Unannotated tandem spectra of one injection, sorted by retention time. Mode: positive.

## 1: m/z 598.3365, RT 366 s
135.1123 23
144.0385 31
146.0575 154
162.0517 999
163.0546 43
190.0458 452
191.0505 44
192.0647 30
199.1469 36
208.0574 514
209.0587 50
213.1570 23
227.1372 29
245.1483 53
259.1677 34
261.1865 28
337.1117 57
355.2611 597
356.2645 105
357.2670 28

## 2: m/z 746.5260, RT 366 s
117.0929 98
119.0785 55
131.0668 999
132.0728 53
171.0938 74
189.1120 132
219.1570 51
233.1715 99
241.2171 58
247.1523 235
268.1340 58
298.1892 55
305.1948 133
363.2321 70
382.2590 53
409.2711 50
415.2110 66
429.2699 97
437.1948 54
654.5984 53
729.5239 62
746.5279 87

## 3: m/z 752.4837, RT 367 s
149.0999 39
233.0760 49
253.1888 61
263.1546 36
335.2227 47
337.0994 92
338.1095 37
365.1295 96
437.1934 861
438.2010 147
439.1971 69
452.2007 60
452.7129 40
487.3271 40
501.3072 37
505.2431 37
544.6309 36
622.4162 40
679.4684 168
681.0444 49
681.4842 83
752.4875 999

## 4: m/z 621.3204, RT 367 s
147.1116 23
181.0811 26
230.0399 999
231.0434 135
232.0462 31
305.2006 25
307.1918 24
337.1077 26
351.2461 25
365.1288 27
377.2315 21
413.2631 249
414.2665 50
431.2796 53
432.2762 22
621.3234 299

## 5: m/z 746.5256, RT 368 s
117.0878 80
131.0657 999
132.0687 62
165.0859 66
175.1277 59
189.1080 226
208.0495 46
233.1697 57
247.1553 47
285.1744 50
292.2189 43
338.1063 55
367.2513 41
416.2204 44
429.2659 68
437.1921 49
493.9915 50
502.6504 43
704.3104 42
712.1512 42
729.4916 47
746.5313 104

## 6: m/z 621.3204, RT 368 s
230.0399 999
231.0432 106
413.2209 21
413.2640 305
414.2708 46
431.2762 44
621.3209 322

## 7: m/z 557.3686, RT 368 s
81.0633 91
133.0816 78
159.1237 78
188.1403 459
201.1637 134
220.0432 75
229.1527 109
256.2147 75
259.1552 74
261.1848 83
269.1789 75
301.2267 999
302.2253 178
319.1024 82
329.2188 172
330.2231 133
355.1043 73
367.2198 76
372.2811 77
413.1900 87
459.1355 81
467.3657 79

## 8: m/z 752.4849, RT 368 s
110.1008 54
153.0920 32
245.1441 31
286.2485 30
336.1185 32
337.1016 70
342.0893 30
346.1770 30
351.2556 32
365.1402 34
367.2375 54
369.6868 33
437.1891 444
438.1968 131
451.1082 31
452.1465 35
454.3466 32
457.2924 33
570.6607 34
581.2273 36
679.4557 45
752.4851 999

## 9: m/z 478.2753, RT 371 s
83.0825 78
95.0838 94
98.0541 78
105.0680 74
124.1068 154
131.0803 172
142.9284 83
158.0907 199
175.0707 83
183.1310 78
185.0801 106
185.1294 88
201.0288 73
271.1786 512
272.1749 87
306.2755 999
307.2840 224
331.1432 81
337.1056 79
415.1763 75
423.1868 87
476.3386 81

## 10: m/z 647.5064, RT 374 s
149.0558 162
150.0580 24
243.2076 27
261.2158 42
279.2297 159
280.2293 27
297.2429 34
335.2168 28
337.1016 999
338.1020 30

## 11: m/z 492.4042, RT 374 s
149.0935 153
187.1483 183
189.1285 217
211.1465 151
215.1756 191
357.2778 253
379.2446 274
395.2301 172
397.2561 435
398.2578 157
413.2294 237
415.2658 300
431.2500 999
433.2753 742
434.2776 436
435.2807 131
439.3664 131
449.2575 421
450.2536 132
451.2858 263
452.2953 177
467.2601 387

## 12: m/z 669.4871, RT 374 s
141.0895 45
163.0734 45
230.1260 39
261.1927 42
271.1528 39
277.1711 56
323.2289 37
337.1082 95
337.2389 42
337.2741 40
338.1037 169
353.0845 59
357.2861 79
358.2798 48
366.1335 41
449.2657 39
466.7735 44
472.7342 44
622.3522 38
666.4656 41
667.4725 49
669.4914 999

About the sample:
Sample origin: Mus musculus
MS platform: maXis
Sample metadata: material: feces; strain: C57BL/6NHsd
Dataset: Letrozole Treated Mice Fecal Metabolome
